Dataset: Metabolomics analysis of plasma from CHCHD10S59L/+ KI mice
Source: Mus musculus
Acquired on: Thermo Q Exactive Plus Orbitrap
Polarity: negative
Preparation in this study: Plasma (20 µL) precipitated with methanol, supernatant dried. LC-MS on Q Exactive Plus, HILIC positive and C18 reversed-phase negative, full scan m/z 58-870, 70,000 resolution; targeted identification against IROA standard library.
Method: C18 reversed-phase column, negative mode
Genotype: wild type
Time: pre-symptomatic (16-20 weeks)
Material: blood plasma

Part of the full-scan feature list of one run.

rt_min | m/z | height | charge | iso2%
0.88 | 196.072 | 2.7e5 | - | -
0.88 | 422.753 | 2.5e5 | - | -
0.88 | 334.851 | 2.5e5 | - | -
0.88 | 166.832 | 2.4e5 | - | -
0.88 | 272.851 | 2.3e5 | - | -
0.88 | 234.906 | 2.2e5 | - | -
0.88 | 624.728 | 2.2e5 | - | -
0.88 | 424.750 | 2.2e5 | - | -
0.88 | 218.932 | 2.0e5 | - | -
0.88 | 438.726 | 1.9e5 | - | -
0.88 | 410.922 | 1.5e5 | - | -
0.88 | 306.835 | 9.4e5 | - | -
0.88 | 230.858 | 8.7e5 | - | -
0.88 | 244.835 | 8.2e5 | - | -
0.88 | 292.859 | 7.9e5 | - | -
0.88 | 246.832 | 7.6e5 | - | -
0.88 | 353.090 | 7.2e5 | - | -
0.88 | 223.046 | 6.7e5 | - | -
0.88 | 212.887 | 6.7e5 | - | -
0.88 | 304.791 | 6.5e5 | - | -
0.88 | 176.056 | 6.4e5 | - | -
0.88 | 364.794 | 6.1e5 | - | -
0.88 | 366.791 | 6.0e5 | - | -
0.88 | 350.966 | 5.7e5 | - | -
0.88 | 350.817 | 5.4e5 | - | -
0.88 | 308.833 | 5.4e5 | - | -
0.88 | 319.812 | 5.4e5 | - | -
0.88 | 158.846 | 5.1e5 | - | -
0.88 | 383.967 | 4.7e5 | - | -
0.88 | 302.794 | 4.4e5 | - | -
0.88 | 219.866 | 4.3e5 | - | -
0.88 | 221.863 | 4.2e5 | - | -
0.88 | 352.963 | 3.9e5 | - | -
0.88 | 380.768 | 3.5e5 | - | -
0.88 | 382.105 | 3.5e5 | - | -
0.88 | 380.006 | 3.5e5 | - | -
0.88 | 334.992 | 3.2e5 | - | -
0.88 | 191.019 | 3.2e5 | - | -
0.88 | 428.792 | 3.2e5 | - | -
0.88 | 349.966 | 3.0e5 | - | -
0.88 | 381.085 | 3.0e5 | - | -
0.88 | 321.809 | 3.0e5 | - | -
0.88 | 486.899 | 2.9e5 | - | -
0.88 | 426.896 | 2.8e5 | - | -
0.88 | 424.899 | 2.7e5 | - | -
0.88 | 362.750 | 2.7e5 | - | -
0.88 | 332.846 | 2.6e5 | - | -
0.88 | 382.765 | 2.4e5 | - | -
0.88 | 256.877 | 2.3e5 | - | -
0.88 | 378.724 | 2.2e5 | - | -
0.88 | 103.002 | 2.2e5 | - | -
0.88 | 440.724 | 2.2e5 | - | -
0.88 | 306.788 | 2.1e5 | - | -
0.88 | 254.989 | 1.9e5 | - | -
0.88 | 174.897 | 1.8e5 | - | -
0.88 | 461.855 | 1.8e5 | - | -
0.88 | 174.886 | 1.7e5 | - | -
0.88 | 368.789 | 1.6e5 | - | -
0.89 | 223.831 | 9.1e5 | - | -
0.89 | 205.962 | 7.5e5 | - | -
0.89 | 136.917 | 7.2e5 | - | -
0.89 | 168.857 | 6.8e5 | - | -
0.89 | 274.105 | 6.0e5 | - | -
0.89 | 256.895 | 5.9e5 | - | -
0.89 | 322.083 | 5.7e5 | - | -
0.89 | 184.831 | 5.3e5 | - | -
0.89 | 288.817 | 5.1e5 | - | -
0.89 | 353.037 | 4.3e5 | - | -
0.89 | 286.820 | 4.0e5 | - | -
0.89 | 188.865 | 3.9e5 | - | -
0.89 | 152.883 | 3.2e5 | - | -
0.89 | 258.892 | 3.1e5 | - | -
0.89 | 463.038 | 3.1e5 | - | -
0.89 | 207.960 | 2.7e5 | - | -
0.89 | 138.914 | 2.6e5 | - | -
0.89 | 229.942 | 2.6e5 | - | -
0.89 | 318.896 | 2.3e5 | - | -
0.89 | 318.768 | 2.2e5 | - | -
0.89 | 486.751 | 2.1e5 | - | -
0.89 | 225.828 | 2.1e5 | - | -
0.89 | 288.966 | 2.0e5 | - | -
0.89 | 364.896 | 2.0e5 | - | -
0.89 | 186.828 | 2.0e5 | - | -
0.89 | 360.753 | 1.9e5 | - | -
0.89 | 210.028 | 1.7e5 | - | -
0.89 | 300.749 | 1.7e5 | - | -
0.89 | 223.861 | 1.6e5 | - | -
0.89 | 268.984 | 1.6e5 | - | -
0.89 | 166.860 | 6.9e5 | - | -
0.89 | 369.011 | 6.2e5 | - | -
0.89 | 182.834 | 4.2e5 | - | -
0.89 | 390.993 | 2.3e5 | - | -
0.89 | 447.063 | 1.9e5 | - | -
0.89 | 316.723 | 1.7e5 | - | -
0.89 | 190.861 | 1.5e5 | - | -
0.90 | 150.886 | 3.1e5 | - | -
0.90 | 320.765 | 2.4e5 | - | -
0.90 | 339.001 | 1.8e5 | - | -
0.90 | 293.016 | 1.6e5 | - | -
0.90 | 114.893 | 1.6e5 | - | -
0.90 | 242.791 | 1.5e5 | - | -
0.91 | 255.060 | 9.3e5 | - | -
0.91 | 197.022 | 9.2e5 | 1 | 46
0.91 | 144.869 | 1.8e5 | - | -
0.91 | 197.882 | 1.7e5 | - | -
0.91 | 228.965 | 1.6e5 | - | -
0.91 | 229.048 | 1.5e5 | - | -
0.91 | 328.993 | 2.1e5 | - | -
0.91 | 307.011 | 2.1e5 | - | -
0.91 | 379.925 | 1.9e5 | - | -
0.91 | 203.799 | 1.1e6 | - | -
0.91 | 161.842 | 3.6e5 | - | -
0.91 | 80.974 | 3.5e5 | - | -
0.91 | 156.895 | 3.1e5 | - | -
0.91 | 277.000 | 2.1e5 | - | -
0.91 | 258.982 | 2.0e5 | - | -
0.92 | 154.898 | 4.4e5 | - | -
0.92 | 278.055 | 3.1e5 | - | -
0.92 | 165.843 | 2.5e5 | - | -
0.92 | 261.026 | 2.1e5 | - | -
0.92 | 395.899 | 1.8e5 | - | -
0.92 | 397.896 | 1.6e5 | - | -
0.92 | 208.072 | 3.6e5 | - | -
0.92 | 163.839 | 2.8e5 | - | -
0.92 | 322.970 | 2.5e5 | - | -
0.93 | 157.862 | 1.1e6 | - | -
0.93 | 124.890 | 2.9e5 | - | -
0.93 | 213.017 | 2.1e5 | - | -
0.93 | 181.838 | 2.1e5 | - | -
0.93 | 161.849 | 8.3e5 | - | -
0.93 | 384.915 | 2.2e5 | - | -
0.93 | 284.089 | 1.7e5 | - | -
0.94 | 216.064 | 1.1e6 | - | -
0.94 | 289.000 | 1.0e6 | - | -
0.94 | 491.081 | 8.9e5 | - | -
0.94 | 339.933 | 8.0e5 | - | -
0.94 | 326.956 | 7.8e5 | - | -
0.94 | 385.137 | 6.8e5 | - | -
0.94 | 273.026 | 5.8e5 | - | -
0.94 | 295.006 | 5.6e5 | - | -
0.94 | 507.055 | 4.6e5 | - | -
0.94 | 197.056 | 4.4e5 | - | -
0.94 | 341.929 | 4.4e5 | - | -
0.94 | 125.872 | 4.3e5 | - | -
0.94 | 328.954 | 3.9e5 | - | -
0.94 | 143.082 | 3.6e5 | - | -
0.94 | 487.109 | 3.3e5 | - | -
0.94 | 342.941 | 3.0e5 | - | -
0.94 | 557.185 | 2.8e5 | - | -
0.94 | 471.135 | 2.4e5 | - | -
0.94 | 129.066 | 2.2e5 | - | -
0.94 | 451.018 | 1.8e5 | - | -
0.94 | 275.024 | 1.6e5 | - | -
0.94 | 375.909 | 9.1e5 | - | -
0.94 | 377.906 | 8.5e5 | - | -
0.94 | 240.099 | 4.4e5 | - | -
0.94 | 290.998 | 3.9e5 | - | -
0.94 | 379.903 | 2.9e5 | - | -
0.94 | 175.072 | 2.8e5 | - | -
0.94 | 306.964 | 2.0e5 | - | -
0.94 | 319.971 | 1.9e5 | - | -
0.94 | 437.909 | 1.9e5 | - | -
0.95 | 372.983 | 1.0e6 | - | -
0.95 | 323.963 | 8.3e5 | - | -
0.95 | 331.055 | 7.3e5 | - | -
0.95 | 567.076 | 6.9e5 | - | -
0.95 | 388.957 | 5.1e5 | - | -
0.95 | 357.009 | 4.9e5 | - | -
0.95 | 551.102 | 3.8e5 | - | -
0.95 | 324.094 | 2.8e5 | - | -
0.95 | 344.937 | 2.6e5 | - | -
0.95 | 383.967 | 9.4e5 | - | -
0.95 | 319.812 | 8.7e5 | - | -
0.95 | 165.040 | 6.9e5 | - | -
0.95 | 198.917 | 6.8e5 | - | -
0.95 | 439.086 | 6.2e5 | - | -
0.95 | 369.011 | 5.9e5 | - | -
0.95 | 149.008 | 5.8e5 | - | -
0.95 | 353.037 | 5.6e5 | - | -
0.95 | 352.862 | 5.6e5 | - | -
0.95 | 292.924 | 5.4e5 | - | -
0.95 | 470.960 | 5.3e5 | - | -
0.95 | 178.884 | 4.7e5 | - | -
0.95 | 98.973 | 4.7e5 | - | -
0.95 | 368.836 | 3.6e5 | - | -
0.95 | 486.934 | 3.5e5 | - | -
0.95 | 454.986 | 3.4e5 | - | -
0.95 | 568.936 | 2.8e5 | - | -
0.95 | 339.000 | 2.7e5 | - | -
0.95 | 225.828 | 2.6e5 | - | -
0.95 | 333.004 | 2.5e5 | - | -
0.95 | 286.843 | 2.4e5 | - | -
0.95 | 386.977 | 2.4e5 | - | -
0.95 | 219.839 | 2.1e5 | - | -
0.95 | 206.869 | 2.0e5 | - | -
0.95 | 255.816 | 1.8e5 | - | -
0.95 | 113.925 | 1.7e5 | - | -
0.95 | 210.028 | 1.5e5 | - | -
0.95 | 115.086 | 1.5e5 | - | -
0.96 | 172.899 | 9.0e5 | - | -
